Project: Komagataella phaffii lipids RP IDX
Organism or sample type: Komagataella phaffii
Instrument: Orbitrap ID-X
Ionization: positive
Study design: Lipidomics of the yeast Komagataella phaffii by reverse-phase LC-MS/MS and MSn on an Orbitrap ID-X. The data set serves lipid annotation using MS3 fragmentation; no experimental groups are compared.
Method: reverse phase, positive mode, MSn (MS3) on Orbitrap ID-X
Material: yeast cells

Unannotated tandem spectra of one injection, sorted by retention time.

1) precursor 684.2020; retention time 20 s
# m/z	Abund
149.1200	0.23
221.0560	0.23
225.0031	0.32
283.3390	0.16
341.1360	0.46
354.8371	0.55
429.0040	1.00
429.3940	0.14
474.9361	0.22
480.8170	0.16

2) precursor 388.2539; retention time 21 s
# m/z	Abund
89.0090	0.46
111.1311	0.39
129.0920	1.00
133.1130	0.72
146.9720	0.85
177.1231	0.25
217.0910	0.14
258.9190	0.13
328.7900	0.22
371.1871	0.57

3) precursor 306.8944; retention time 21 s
# m/z	Abund
91.0011	1.00
115.0371	0.30
140.0670	0.17
171.0710	0.37
172.1910	0.48
220.8830	0.45
226.7550	0.25
229.8680	0.43
238.9120	0.21
246.8480	0.19

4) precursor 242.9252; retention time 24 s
# m/z	Abund
97.0170	0.24
106.8750	1.00
158.8460	0.44
167.0620	0.25
174.8821	0.38
178.0290	0.24
181.2020	0.24
182.9920	0.28
214.9180	0.25
226.2480	0.24

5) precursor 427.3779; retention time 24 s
# m/z	Abund
71.0880	1.00
85.1140	0.50
111.0690	0.84
129.0850	0.62
220.8830	0.39
233.0260	0.31
244.7581	0.36
269.2200	0.56
312.8820	0.45
329.0461	0.52

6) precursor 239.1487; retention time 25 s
# m/z	Abund
83.1050	0.06
89.0610	1.00
90.9860	0.29
118.0860	0.08
119.0160	0.09
133.0831	0.38
177.0870	0.08
211.0860	0.07
221.1141	0.27
224.1780	0.06

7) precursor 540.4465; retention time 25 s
# m/z	Abund
89.0820	0.48
105.0660	0.18
133.1080	0.54
221.0610	0.16
222.9191	0.13
315.1650	0.24
327.2350	1.00
327.7031	0.17
419.1240	0.30
523.4410	0.42

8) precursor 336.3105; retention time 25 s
# m/z	Abund
80.9460	0.09
89.1020	0.44
90.9861	0.53
129.0500	0.08
132.8891	0.10
151.0471	1.00
165.0450	0.06
180.0580	0.15
183.0560	0.09
266.8971	0.10

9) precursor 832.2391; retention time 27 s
# m/z	Abund
221.2530	0.13
225.2181	0.29
281.0901	0.12
299.1020	0.15
340.9210	0.20
355.0250	1.00
358.7280	0.12
414.9780	0.22
435.6810	0.15
503.1821	0.18

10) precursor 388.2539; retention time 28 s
# m/z	Abund
88.9990	0.27
111.0721	0.38
129.0790	1.00
133.0681	0.36
147.0910	0.52
177.0660	0.12
259.1770	0.17
327.1950	0.11
371.1331	0.46
371.4470	0.34

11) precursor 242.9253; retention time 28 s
# m/z	Abund
103.0620	0.09
106.9790	1.00
112.0020	0.11
156.0780	0.10
177.9451	0.39
187.0790	0.09
200.8980	0.20
215.0921	0.22
226.1270	0.25
229.1660	0.17

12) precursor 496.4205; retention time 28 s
# m/z	Abund
87.0301	0.08
88.9631	0.18
133.0400	0.28
177.0800	0.06
283.2100	1.00
292.7720	0.08
461.0010	0.09
478.2980	0.07
479.4490	0.06
496.4241	0.35

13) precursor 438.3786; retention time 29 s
# m/z	Abund
71.0000	0.23
89.0080	0.41
133.0090	0.25
195.0710	0.10
238.8770	0.11
239.1810	1.00
253.1101	0.12
303.0140	0.09
366.8660	0.10
421.2630	0.11

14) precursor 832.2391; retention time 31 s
# m/z	Abund
148.9790	0.12
220.9541	0.17
283.9610	0.08
284.7440	0.15
298.9351	0.09
354.9440	1.00
359.1501	0.25
415.1680	0.18
419.0301	0.10
576.5490	0.08

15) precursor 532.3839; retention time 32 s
# m/z	Abund
90.9040	0.09
133.1320	0.34
305.2440	0.13
321.0160	0.10
328.0250	0.13
406.8600	0.13
464.7350	0.11
465.0810	0.14
485.8530	0.12
515.3990	1.00

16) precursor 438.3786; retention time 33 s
# m/z	Abund
89.0510	0.29
111.0730	0.04
133.0330	0.06
239.2570	1.00
240.1350	0.04
279.0690	0.09
329.1960	0.06
394.2280	0.05
421.1780	0.06
421.5020	0.26

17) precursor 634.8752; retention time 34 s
# m/z	Abund
135.0170	0.08
159.0600	0.08
159.7990	0.08
227.0210	1.00
251.0360	0.08
294.6890	0.14
295.0490	0.11
347.0010	0.09
430.7220	0.20
617.0310	0.07

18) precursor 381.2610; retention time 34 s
# m/z	Abund
89.0620	0.14
108.9350	0.16
171.1980	0.15
195.0500	0.41
217.1760	0.14
296.9370	0.27
339.2140	1.00
340.6650	0.27
363.1760	0.20

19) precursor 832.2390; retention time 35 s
# m/z	Abund
149.9240	0.13
262.8740	0.12
280.8390	0.13
284.9240	0.29
295.2470	0.08
299.0710	0.42
355.0640	1.00
355.9450	0.10
414.9571	0.16
563.0150	0.10

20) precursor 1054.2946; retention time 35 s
# m/z	Abund
146.0682	0.29
147.1007	0.45
147.1070	0.70
147.1126	0.69
296.7768	0.34
299.0618	0.62
355.0697	1.00
522.3143	0.40
720.1602	0.42
873.1744	0.45

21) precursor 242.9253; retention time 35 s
# m/z	Abund
107.0820	0.50
113.9310	0.47
141.9490	0.53
155.0331	0.32
175.0590	0.47
177.9200	0.30
182.9720	0.72
201.0790	1.00
220.2090	0.41
226.2200	0.45

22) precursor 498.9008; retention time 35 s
# m/z	Abund
90.9540	0.24
159.1000	0.31
175.0970	0.08
227.0290	1.00
294.9540	0.22
305.0661	0.13
316.7541	0.23
363.2540	0.09
430.7910	0.09
453.5130	0.11

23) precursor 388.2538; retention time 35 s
# m/z	Abund
88.9930	0.44
101.0920	0.25
111.0510	0.58
129.0660	1.00
133.0920	0.19
147.0201	0.70
241.0890	0.15
259.1741	0.24
283.1450	0.15
371.2751	0.59

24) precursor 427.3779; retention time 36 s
# m/z	Abund
70.9610	0.49
91.0300	0.40
111.0480	0.70
129.0821	1.00
146.9111	0.56
187.1461	0.33
269.1190	0.74
324.1330	0.28
328.8010	0.37
399.3340	0.25

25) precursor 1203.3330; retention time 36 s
# m/z	Abund
147.0960	0.50
147.1015	1.00
147.1078	0.98
147.1133	0.96
202.8101	0.58
355.0714	0.58
429.0887	0.95
430.0908	0.64
539.4692	0.60
804.7122	0.58

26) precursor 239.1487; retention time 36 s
# m/z	Abund
89.0330	1.00
91.0631	0.29
96.0140	0.06
124.8830	0.10
133.1160	0.42
140.1701	0.07
155.0680	0.10
177.2050	0.10
197.0880	0.06
221.0060	0.24

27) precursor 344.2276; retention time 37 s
# m/z	Abund
89.0881	0.98
114.8660	0.09
133.0350	1.00
182.9420	0.12
197.0291	0.25
198.2120	0.17
221.2400	0.09
241.0130	0.12
326.8240	0.16
327.3231	0.74

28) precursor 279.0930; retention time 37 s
# m/z	Abund
80.9480	0.72
87.0640	0.54
149.0010	1.00
167.1640	0.64
171.8830	0.33
195.1590	0.61
218.9070	0.76
223.0391	0.90
251.0640	0.39
261.0610	0.51

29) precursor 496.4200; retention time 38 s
# m/z	Abund
89.1060	0.33
105.1010	0.17
133.0240	0.26
177.1141	0.22
271.1940	0.34
283.0500	1.00
374.9620	0.12
458.4400	0.15
479.3700	0.32
479.6910	0.12

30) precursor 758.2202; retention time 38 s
# m/z	Abund
248.9591	0.14
265.0150	0.14
281.0611	1.00
341.0010	0.22
355.2230	0.09
415.1190	0.23
429.1090	0.28
503.1330	0.78
689.7740	0.10
741.2770	0.09

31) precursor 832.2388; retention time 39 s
# m/z	Abund
91.0460	0.11
149.1711	0.17
220.9630	0.16
239.0640	0.11
285.0791	0.26
299.1560	0.18
340.8921	0.09
354.9640	1.00
359.0990	0.11
428.7910	0.10

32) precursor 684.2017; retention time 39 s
# m/z	Abund
221.0880	0.14
295.0640	0.18
298.9151	0.14
341.2471	0.37
355.0870	0.40
359.0590	0.68
361.8730	0.15
429.1230	1.00
524.8730	0.10
667.8851	0.12

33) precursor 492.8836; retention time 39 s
# m/z	Abund
83.0070	0.05
91.0440	0.09
220.9680	0.54
288.8090	1.00
289.1391	0.35
356.8911	0.28
361.1480	0.05
425.0480	0.09

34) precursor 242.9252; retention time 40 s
# m/z	Abund
97.0150	0.49
106.9040	1.00
123.0470	0.29
128.8750	0.22
141.8861	0.36
158.9540	0.26
159.8060	0.58
175.0580	0.40
178.0891	0.75
208.0780	0.22

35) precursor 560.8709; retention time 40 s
# m/z	Abund
220.9600	0.12
288.8770	1.00
289.3220	0.02
319.0280	0.06
328.9430	0.04
356.8420	0.18
424.8370	0.12

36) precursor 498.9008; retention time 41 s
# m/z	Abund
91.0120	0.19
104.9210	0.07
158.8390	0.36
226.9030	1.00
285.1501	0.14
295.0680	0.05
304.8351	0.05
362.9380	0.19
363.9890	0.04
394.2981	0.05

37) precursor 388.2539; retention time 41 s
# m/z	Abund
71.0720	0.09
110.9851	0.14
129.0141	1.00
132.9240	0.23
147.0620	0.40
176.9080	0.14
240.9150	0.07
259.2160	0.21
371.0930	0.45
371.4000	0.15

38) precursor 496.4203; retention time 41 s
# m/z	Abund
133.0680	0.19
164.9650	0.07
247.1830	0.06
271.2380	0.18
271.7550	0.07
283.1480	1.00
375.0620	0.06
375.4120	0.07
479.3490	0.21
496.4190	0.30

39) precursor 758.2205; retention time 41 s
# m/z	Abund
265.0540	0.10
280.9850	1.00
327.0410	0.09
341.0400	0.21
354.9870	0.15
415.0471	0.14
429.1190	0.32
503.1000	0.62
503.4880	0.10
689.7450	0.12

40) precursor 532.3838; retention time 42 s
# m/z	Abund
89.0460	0.39
133.0700	0.40
277.2901	0.27
320.8891	0.39
396.7220	0.25
403.2710	0.84
452.3660	0.27
486.7990	0.22
515.2730	1.00
515.6040	0.56

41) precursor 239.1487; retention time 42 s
# m/z	Abund
89.0181	1.00
91.0270	0.29
101.0580	0.08
107.0260	0.15
119.1150	0.13
132.0990	0.11
133.1310	0.81
177.0740	0.13
197.0811	0.11
212.1500	0.14

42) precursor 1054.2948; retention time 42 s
# m/z	Abund
148.8990	0.45
221.0570	0.20
239.1691	0.29
281.0420	0.41
298.9400	0.61
355.1050	1.00
358.9040	0.45
414.8230	0.25
441.8941	0.17
578.6640	0.18

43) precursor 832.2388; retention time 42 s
# m/z	Abund
221.0711	0.17
284.9540	0.09
299.2281	0.13
355.0341	1.00
355.7020	0.10
358.7531	0.14
373.0830	0.08
502.9870	0.16
815.3380	0.10
832.2500	0.22

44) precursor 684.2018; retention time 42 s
# m/z	Abund
170.8480	0.08
221.0401	0.30
225.1030	0.09
312.9561	0.09
340.9641	0.34
355.0161	0.31
358.8760	0.34
359.2821	0.12
370.9470	0.09
429.0680	1.00

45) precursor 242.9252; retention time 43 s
# m/z	Abund
80.9930	0.25
106.9080	1.00
119.8860	0.21
132.8800	0.18
137.0170	0.23
140.9270	0.37
159.9910	0.26
177.9551	0.44
201.0760	0.21
215.2380	0.20

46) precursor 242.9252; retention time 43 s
# m/z	Abund
61.0623	0.24
63.0668	0.25
89.9433	0.30
106.9503	0.97
147.0975	0.68
147.1104	1.00
147.1177	0.63
176.0990	0.27
177.9566	0.29
224.2130	0.34

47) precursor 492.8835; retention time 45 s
# m/z	Abund
92.0030	0.04
132.0461	0.07
177.2100	0.07
220.9170	0.31
227.1290	0.08
242.8240	0.05
288.8460	1.00
289.2321	0.07
357.1110	0.04

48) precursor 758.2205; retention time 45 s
# m/z	Abund
248.8671	0.14
281.0590	1.00
325.0030	0.11
341.0161	0.23
354.9751	0.15
414.9771	0.21
428.9810	0.30
429.3111	0.22
503.1300	0.76
741.1431	0.12

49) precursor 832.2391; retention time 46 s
# m/z	Abund
208.0780	0.14
221.0180	1.00
280.9451	0.26
298.9870	0.36
354.8610	0.97
355.1960	0.41
415.1080	0.14
416.0460	0.12
492.5551	0.12
614.4580	0.13

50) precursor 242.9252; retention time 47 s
# m/z	Abund
105.1091	0.71
107.0130	1.00
113.8510	0.43
123.0200	0.54
127.0770	0.41
157.1050	0.59
159.8820	0.75
178.0490	0.43
200.9960	0.54
225.2211	0.52

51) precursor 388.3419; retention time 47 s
# m/z	Abund
89.0130	0.60
111.0300	0.54
128.9660	0.60
133.0321	0.48
146.8490	0.46
176.9220	0.12
186.0820	0.12
259.1490	0.17
273.9270	0.12
371.1220	1.00

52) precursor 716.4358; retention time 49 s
# m/z	Abund
89.1000	0.33
105.1360	0.31
133.0000	0.79
225.1250	0.70
271.0760	0.22
403.2180	0.25
463.2840	0.44
512.6810	0.22
513.0100	0.23
699.4140	1.00

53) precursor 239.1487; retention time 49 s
# m/z	Abund
73.0470	0.21
89.0490	1.00
90.9870	0.11
112.9730	0.07
133.0551	0.30
133.8810	0.10
151.0530	0.14
185.2260	0.13
197.1641	0.14
207.1100	0.09

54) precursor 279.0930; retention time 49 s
# m/z	Abund
87.0060	0.14
123.1610	0.23
148.9750	0.58
164.9120	0.60
195.0360	0.71
200.9851	0.37
218.9720	0.50
223.1561	1.00
232.7590	0.14
251.0390	0.50

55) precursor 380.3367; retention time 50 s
# m/z	Abund
88.9651	0.22
133.0450	0.09
150.9790	0.11
195.0900	1.00
228.2590	0.16
236.8480	0.11
266.7241	0.13
333.8210	0.10
351.8430	0.09
363.2940	0.68

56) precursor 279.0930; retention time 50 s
# m/z	Abund
69.0597	0.13
80.9474	0.12
149.0229	0.26
164.9294	0.14
167.0853	0.14
195.0797	0.14
212.9411	0.12
219.0565	0.44
256.8763	0.13
279.0929	1.00

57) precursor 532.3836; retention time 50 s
# m/z	Abund
89.0780	0.64
132.9810	0.94
209.1350	0.32
253.2220	0.30
403.0511	0.90
428.3930	0.33
464.6930	0.47
514.7730	0.51
515.3190	1.00
515.6530	0.50

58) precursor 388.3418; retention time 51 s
# m/z	Abund
89.0060	0.50
91.0331	0.07
111.0951	0.23
123.9310	0.07
129.0360	0.75
132.8780	0.13
147.0660	0.31
283.1581	0.08
344.2191	0.07
371.1581	1.00

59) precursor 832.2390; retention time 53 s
# m/z	Abund
221.0270	0.15
238.9431	0.19
269.1091	0.13
277.9071	0.11
284.9711	0.27
288.9071	0.20
298.9810	0.23
345.0240	0.10
355.1360	1.00
660.2770	0.13

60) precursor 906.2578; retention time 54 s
# m/z	Abund
149.1260	0.48
221.0321	0.39
225.0750	0.25
281.0051	0.22
299.1450	0.23
312.9001	0.19
340.8430	0.30
355.0630	1.00
358.8441	0.73
429.1281	0.99

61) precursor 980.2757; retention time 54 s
# m/z	Abund
149.1890	0.31
221.0691	0.69
239.1611	0.29
281.0070	0.69
299.0231	0.66
341.1830	0.33
344.8930	0.24
355.0310	0.66
359.0050	1.00
429.0101	0.78

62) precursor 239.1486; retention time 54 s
# m/z	Abund
58.9541	0.14
72.0090	0.08
89.0130	0.66
90.9460	0.13
132.9860	1.00
150.9920	0.09
155.9220	0.10
179.0270	0.11
206.8820	0.11
222.2630	0.15

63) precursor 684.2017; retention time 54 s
# m/z	Abund
221.0900	0.24
239.1480	0.14
340.9911	0.35
355.0370	0.39
358.8010	0.71
359.3010	0.15
407.3830	0.12
418.9540	0.10
429.1800	1.00
472.8811	0.10

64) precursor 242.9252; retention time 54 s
# m/z	Abund
106.9010	1.00
113.9310	0.23
141.0600	0.24
175.0090	0.23
203.1370	0.25
211.0660	0.20
215.0900	0.53
220.0680	0.40
225.1090	0.21
226.1920	0.20

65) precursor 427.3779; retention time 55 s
# m/z	Abund
70.9851	0.91
85.1130	1.00
111.0400	0.55
129.0171	0.52
147.1530	0.27
244.7580	0.29
269.3241	0.44
291.2281	0.26
328.8000	0.88
358.8750	0.32

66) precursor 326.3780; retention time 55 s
# m/z	Abund
71.0760	0.98
99.0180	0.37
101.0010	0.44
165.1210	0.58
183.0181	0.93
207.1050	0.36
224.0300	0.30
238.0910	0.43
284.9530	1.00
297.9761	0.33

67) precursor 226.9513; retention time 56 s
# m/z	Abund
84.9594	0.06
90.9763	1.00
125.9859	0.14
143.9964	0.09
147.0950	0.03
147.1013	0.03
147.1078	0.06
147.1143	0.04
147.1206	0.04
158.9637	0.25

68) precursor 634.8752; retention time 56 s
# m/z	Abund
219.0450	0.11
226.9621	1.00
288.8000	0.08
298.8900	0.07
303.0680	0.09
363.0691	0.20
431.0910	0.10
498.9001	0.12
508.7370	0.12
529.3980	0.09

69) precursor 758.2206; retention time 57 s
# m/z	Abund
281.2040	1.00
298.8460	0.58
299.2761	0.36
355.0860	0.27
358.9160	0.40
415.0320	0.82
429.0560	0.55
503.2000	0.57
541.6470	0.20
588.2060	0.27

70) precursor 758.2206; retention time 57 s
# m/z	Abund
264.8780	0.10
281.0500	1.00
299.0571	0.13
340.9690	0.26
355.0070	0.16
415.1340	0.31
429.0721	0.45
503.0381	0.55
503.4371	0.09
621.9760	0.10

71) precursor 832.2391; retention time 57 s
# m/z	Abund
149.0741	0.12
220.9781	0.17
225.1191	0.18
239.0381	0.07
284.8170	0.08
299.0070	0.21
355.0431	1.00
414.9260	0.08
491.9830	0.06
577.3250	0.06

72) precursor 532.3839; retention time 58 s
# m/z	Abund
88.9260	0.13
101.0020	0.10
133.0380	0.28
233.1281	0.18
259.2161	0.17
321.2830	0.11
403.2801	0.57
444.9090	0.14
515.3311	1.00
515.9550	0.21

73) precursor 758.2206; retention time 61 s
# m/z	Abund
225.1240	0.34
281.0540	0.79
299.0150	0.60
341.0380	0.19
344.9430	0.25
355.9970	0.19
415.0091	1.00
429.0461	0.67
503.1530	0.72
554.2010	0.16

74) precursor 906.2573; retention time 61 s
# m/z	Abund
148.9400	0.26
224.8690	0.16
284.9100	0.32
341.0210	0.22
354.9661	1.00
358.7960	0.27
429.1100	0.85
430.9190	0.19
548.6141	0.14
610.7250	0.13

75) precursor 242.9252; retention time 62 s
# m/z	Abund
106.9921	1.00
142.1880	0.14
159.9100	0.23
174.8570	0.40
177.8540	0.73
183.1191	0.27
201.7990	0.17
224.9260	0.29
226.2350	0.14
228.0991	0.18

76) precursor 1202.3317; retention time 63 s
# m/z	Abund
132.8768	0.29
147.0936	0.38
147.1003	0.43
147.1073	1.00
147.1132	0.79
177.8788	0.31
275.2942	0.31
307.0171	0.33
429.0880	0.43
917.4014	0.38

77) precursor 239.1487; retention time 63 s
# m/z	Abund
86.9730	0.06
89.0040	1.00
123.0030	0.08
133.0460	0.60
163.1660	0.16
195.1640	0.20
198.0810	0.10
210.0140	0.08
221.1230	0.13
222.1720	0.12

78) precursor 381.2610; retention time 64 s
# m/z	Abund
88.9300	0.19
133.9390	0.23
195.0171	1.00
195.9310	0.25
196.2520	0.52
231.9270	0.17
233.1240	0.38
311.1930	0.45
366.0871	0.32

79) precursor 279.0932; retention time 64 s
# m/z	Abund
56.9641	0.11
149.0710	0.13
164.9101	0.17
166.9990	0.09
195.2420	0.41
201.0140	0.46
219.0950	0.32
223.1150	1.00
232.8760	0.21
251.0901	0.26

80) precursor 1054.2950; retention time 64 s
# m/z	Abund
149.1200	0.16
221.1260	0.23
281.0340	0.30
284.9800	0.11
298.9510	0.38
299.3650	0.10
355.0200	1.00
428.8310	0.08
559.9840	0.14
969.1570	0.08

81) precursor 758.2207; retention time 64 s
# m/z	Abund
220.9821	0.12
248.8620	0.10
267.0240	0.17
281.0220	1.00
341.1450	0.22
355.1301	0.11
415.0240	0.23
429.0540	0.48
498.8311	0.10
503.0690	0.68

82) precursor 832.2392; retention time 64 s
# m/z	Abund
132.8911	0.07
281.0060	0.08
285.1041	0.10
299.0910	0.20
355.0730	1.00
358.9460	0.20
414.7420	0.09
415.0960	0.21
429.0561	0.12
832.2420	0.20

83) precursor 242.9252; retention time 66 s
# m/z	Abund
80.9830	0.43
105.0431	0.58
106.9440	1.00
133.1770	0.31
164.8820	0.38
175.0290	0.42
179.1160	0.32
184.8570	0.52
215.2230	0.35
219.1330	0.26

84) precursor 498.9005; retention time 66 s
# m/z	Abund
90.9770	0.17
105.0460	0.08
151.1170	0.03
158.9730	0.56
226.8761	1.00
295.0030	0.06
316.9980	0.17
327.2770	0.05
373.1440	0.03
481.0990	0.05

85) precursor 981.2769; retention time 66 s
# m/z	Abund
147.0934	0.51
147.0992	0.88
147.1066	0.72
147.1130	1.00
147.1187	0.87
299.0604	0.63
453.0878	0.56
476.3051	0.70
748.0934	0.52
795.4279	0.53

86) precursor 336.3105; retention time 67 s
# m/z	Abund
89.0570	0.39
90.8750	0.09
151.0960	1.00
166.9380	0.06
192.1890	0.06
213.2221	0.05
222.9840	0.04
249.0700	0.06
261.0210	0.05
319.3210	0.05

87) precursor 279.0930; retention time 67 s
# m/z	Abund
81.0240	0.40
91.0040	0.23
149.0470	0.43
180.8960	0.41
200.9800	0.37
219.1091	1.00
223.1100	0.95
232.7480	0.26
233.2010	0.41
250.9991	0.73

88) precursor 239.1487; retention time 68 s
# m/z	Abund
66.9681	0.07
72.9880	0.07
89.0460	1.00
90.8830	0.08
133.1460	0.70
150.9440	0.11
173.9010	0.05
195.2100	0.08
197.0600	0.06
222.2830	0.06

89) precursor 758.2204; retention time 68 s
# m/z	Abund
148.9630	0.13
239.2241	0.20
281.0710	0.24
299.1240	0.54
340.8100	0.25
354.9041	0.36
358.3740	0.15
414.7900	0.17
428.9901	0.89
503.0901	1.00

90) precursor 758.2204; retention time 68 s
# m/z	Abund
265.0970	0.19
266.8310	0.13
281.0440	1.00
324.8840	0.14
341.0070	0.18
415.1020	0.21
429.0650	0.44
503.2270	0.56
689.6790	0.18
690.7311	0.15

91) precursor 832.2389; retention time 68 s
# m/z	Abund
221.1250	0.11
239.1501	0.08
280.8760	0.08
298.9880	0.08
345.2470	0.09
355.0381	1.00
359.0601	0.15
414.9830	0.10
415.3930	0.08
503.1111	0.08

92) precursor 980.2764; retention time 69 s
# m/z	Abund
133.0140	0.11
148.9321	0.17
220.9810	0.29
225.0840	0.21
281.0251	0.41
355.0610	1.00
359.2640	0.11
428.9361	0.36
503.1720	0.28
521.2100	0.14

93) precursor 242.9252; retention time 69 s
# m/z	Abund
106.9720	1.00
159.9350	0.38
165.0370	0.14
173.0420	0.15
181.8030	0.11
183.9840	0.10
200.9281	0.45
215.2060	0.13
219.0990	0.16
225.0720	0.13

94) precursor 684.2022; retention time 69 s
# m/z	Abund
239.1170	0.12
285.0430	0.19
324.7510	0.12
355.0221	0.28
358.9090	0.33
415.0211	0.17
429.0960	1.00
504.7390	0.16
587.9760	0.12
682.3270	0.13

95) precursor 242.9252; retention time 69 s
# m/z	Abund
106.9361	0.16
174.9580	1.00
182.9761	0.12
197.1190	0.06
201.0931	0.06
202.0401	0.08
215.1820	0.05
225.2290	0.08
225.8720	0.06
226.2200	0.08

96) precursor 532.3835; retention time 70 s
# m/z	Abund
89.0540	0.35
132.9940	0.97
177.0650	0.36
277.1500	0.45
311.1840	0.39
367.9470	0.34
403.1950	0.92
471.1990	0.40
515.2340	1.00
515.7321	0.82

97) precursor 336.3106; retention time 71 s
# m/z	Abund
88.9890	0.08
91.0090	0.04
97.0070	0.08
151.0260	1.00
164.1450	0.05
165.1020	0.04
276.1280	0.10
295.2590	0.06

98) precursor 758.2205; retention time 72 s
# m/z	Abund
167.0080	0.21
221.0530	0.26
298.9620	0.56
355.1450	0.30
358.2921	0.18
358.8420	0.29
359.1980	0.18
429.1030	0.70
429.4901	0.20
503.0911	1.00

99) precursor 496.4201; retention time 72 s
# m/z	Abund
89.0720	0.41
90.8650	0.14
133.0570	0.48
177.0230	0.59
213.2181	0.13
283.2681	1.00
283.8170	0.12
314.9230	0.13
451.4841	0.12
479.3521	0.25

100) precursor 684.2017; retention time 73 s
# m/z	Abund
221.0481	0.42
225.0380	0.10
354.8520	0.19
355.1900	0.17
359.1120	0.40
429.1250	1.00
444.4370	0.10
445.0311	0.12
474.9500	0.10
552.5500	0.07
